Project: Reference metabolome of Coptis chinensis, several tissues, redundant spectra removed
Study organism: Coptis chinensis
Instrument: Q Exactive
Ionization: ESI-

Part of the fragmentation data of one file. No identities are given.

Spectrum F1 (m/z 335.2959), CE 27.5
strong (>30%): 335.2959
weak (<5%): 56.9075 76.2603 95.4187 253.0602

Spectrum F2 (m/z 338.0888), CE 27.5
strong (>30%): 176.0353
medium (5-30%): 338.0887

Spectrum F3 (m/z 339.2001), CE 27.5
strong (>30%): 339.2002
medium (5-30%): 183.0121
weak (<5%): 170.0042

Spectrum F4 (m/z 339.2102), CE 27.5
strong (>30%): 163.1129

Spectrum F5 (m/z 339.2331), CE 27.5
strong (>30%): 163.1128 339.2332

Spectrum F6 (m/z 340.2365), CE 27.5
strong (>30%): 163.1129 164.1162 340.2368

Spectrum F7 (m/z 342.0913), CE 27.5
strong (>30%): 135.0452 136.0484 179.0349 180.0384 342.0906
medium (5-30%): 312.1146 327.1388
weak (<5%): 311.1110

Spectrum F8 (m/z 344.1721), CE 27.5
strong (>30%): 68.8916 91.0124 168.7940 301.1654

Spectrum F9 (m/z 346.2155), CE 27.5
strong (>30%): 78.9591 86.1071 203.0375 310.2106

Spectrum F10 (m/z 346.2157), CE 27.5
strong (>30%): 69.9725 162.8191 197.9260 328.8833

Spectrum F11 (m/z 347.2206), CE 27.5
strong (>30%): 265.2175 347.2206
medium (5-30%): 59.0138

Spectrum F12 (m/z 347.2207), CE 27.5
strong (>30%): 265.2175 347.2209
medium (5-30%): 59.0137

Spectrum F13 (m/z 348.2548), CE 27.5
strong (>30%): 88.0404 348.2549

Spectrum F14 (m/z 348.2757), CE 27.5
strong (>30%): 59.0138

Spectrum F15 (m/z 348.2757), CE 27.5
strong (>30%): 59.0138

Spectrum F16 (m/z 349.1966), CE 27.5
strong (>30%): 175.0393 311.2236
medium (5-30%): 59.0137 96.9604 160.0163 198.2427

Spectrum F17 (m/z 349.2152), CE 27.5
strong (>30%): 99.9258 116.9285
medium (5-30%): 88.0403 100.9336 115.9207 295.2282
weak (<5%): 84.9387

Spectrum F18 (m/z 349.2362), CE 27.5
strong (>30%): 267.2332 349.2364
medium (5-30%): 59.0138

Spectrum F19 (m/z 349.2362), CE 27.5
strong (>30%): 267.2329 349.2364
medium (5-30%): 59.0138

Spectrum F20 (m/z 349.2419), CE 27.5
strong (>30%): 96.9600 349.2421

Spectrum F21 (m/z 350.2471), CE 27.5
strong (>30%): 62.2590 66.3052 74.2451 75.3595 104.6822 220.8792 312.2278 315.8541

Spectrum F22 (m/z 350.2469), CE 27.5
strong (>30%): 87.9333 129.0577 201.1867 294.1542

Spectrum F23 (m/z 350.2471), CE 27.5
strong (>30%): 59.0138 203.2261 314.7732

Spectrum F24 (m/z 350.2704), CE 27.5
strong (>30%): 88.0403 350.2704

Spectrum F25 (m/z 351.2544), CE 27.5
strong (>30%): 279.2332

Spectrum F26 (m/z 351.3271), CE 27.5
strong (>30%): 351.3271
weak (<5%): 248.1615

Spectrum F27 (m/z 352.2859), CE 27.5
strong (>30%): 88.0404 352.2862

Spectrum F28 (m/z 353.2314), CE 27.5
strong (>30%): 225.2225 271.2281
medium (5-30%): 353.2320

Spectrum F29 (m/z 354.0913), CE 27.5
strong (>30%): 135.0453 136.0485 173.0454 174.0489 179.0350 180.0385 191.0563 192.0600 354.0916
medium (5-30%): 93.0343

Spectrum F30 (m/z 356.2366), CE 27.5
strong (>30%): 59.0137 61.0855 316.8638 337.0184

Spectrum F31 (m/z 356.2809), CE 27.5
strong (>30%): 59.0138

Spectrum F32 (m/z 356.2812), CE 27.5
strong (>30%): 59.0139

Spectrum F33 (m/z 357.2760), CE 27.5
strong (>30%): 84.9297 144.1116 245.0560 266.8060

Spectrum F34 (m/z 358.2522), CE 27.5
strong (>30%): 75.7498 87.5148 111.9390 114.1204 133.4052 133.5307 157.7714 241.4959

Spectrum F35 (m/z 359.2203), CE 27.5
strong (>30%): 277.2175 359.2209
medium (5-30%): 59.0139

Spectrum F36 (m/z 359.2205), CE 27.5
strong (>30%): 277.2174 359.2207
medium (5-30%): 59.0138

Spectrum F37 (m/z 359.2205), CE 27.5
strong (>30%): 277.2175 359.2210
medium (5-30%): 59.0139

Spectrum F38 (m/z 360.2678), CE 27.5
strong (>30%): 54.2000 62.9945 65.6702 86.0123 103.7192 110.2740 133.5017 134.5183 213.4248 251.5747

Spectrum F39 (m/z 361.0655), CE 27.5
strong (>30%): 191.0562
weak (<5%): 85.0295 361.0644

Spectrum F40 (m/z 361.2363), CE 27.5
strong (>30%): 279.2331 361.2366
medium (5-30%): 59.0138

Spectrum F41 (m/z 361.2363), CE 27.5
strong (>30%): 279.2331 361.2366
medium (5-30%): 59.0138

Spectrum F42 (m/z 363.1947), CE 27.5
strong (>30%): 327.2181
medium (5-30%): 171.1025 211.1344 229.1441
weak (<5%): 85.0294

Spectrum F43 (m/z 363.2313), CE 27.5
strong (>30%): 96.9601 345.2437
medium (5-30%): 54.0322 62.9934 70.9317 125.1214 128.1298 273.8852 274.8808 295.0727

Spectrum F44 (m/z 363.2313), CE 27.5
strong (>30%): 277.2174
weak (<5%): 99.9819 132.0999 335.3914

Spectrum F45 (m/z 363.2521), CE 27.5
strong (>30%): 363.2523
medium (5-30%): 295.2639 315.2305
weak (<5%): 279.1954 287.2001 307.2260 313.2151 333.2420 335.2566 347.2208

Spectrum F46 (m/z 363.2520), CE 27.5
strong (>30%): 281.2488 363.2522
medium (5-30%): 59.0138

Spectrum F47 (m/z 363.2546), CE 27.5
strong (>30%): 277.2175

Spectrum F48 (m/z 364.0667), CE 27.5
strong (>30%): 78.9591 96.9696

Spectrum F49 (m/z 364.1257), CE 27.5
strong (>30%): 64.2738 71.0139 85.7216 88.5568 311.3156

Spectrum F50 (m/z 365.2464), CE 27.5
strong (>30%): 82.1025 157.1179 195.7776 318.9540 348.9530

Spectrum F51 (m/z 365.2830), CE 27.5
strong (>30%): 54.7429 58.1197 71.4312 77.4263 87.0451 104.3757 112.9662 123.3680 214.7742 317.4596

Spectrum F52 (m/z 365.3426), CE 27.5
strong (>30%): 365.3427
weak (<5%): 52.7900 59.7909 65.8240 70.0478 76.0862 116.2685

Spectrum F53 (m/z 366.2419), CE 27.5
strong (>30%): 366.2402
medium (5-30%): 59.0138 78.9589 81.0338 111.9531 193.0505 279.7221 282.1514 291.0535 306.0763

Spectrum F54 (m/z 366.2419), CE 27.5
strong (>30%): 366.2439
medium (5-30%): 59.0139 59.2814 60.2745 60.7290 79.6955 81.5751 159.7675 167.0326 168.3934

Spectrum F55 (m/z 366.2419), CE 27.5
strong (>30%): 366.2424
medium (5-30%): 113.9853 121.0229 300.1232 336.0497

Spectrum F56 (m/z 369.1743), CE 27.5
strong (>30%): 99.9259 116.9286 369.1740
medium (5-30%): 100.9338 115.9208
weak (<5%): 84.9388

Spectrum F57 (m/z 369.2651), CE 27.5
strong (>30%): 253.2176

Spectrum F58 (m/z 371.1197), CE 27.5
strong (>30%): 191.0563

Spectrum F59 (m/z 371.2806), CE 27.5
strong (>30%): 255.2331

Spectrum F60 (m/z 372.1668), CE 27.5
strong (>30%): 372.1696
medium (5-30%): 50.0263 74.9300 135.1566
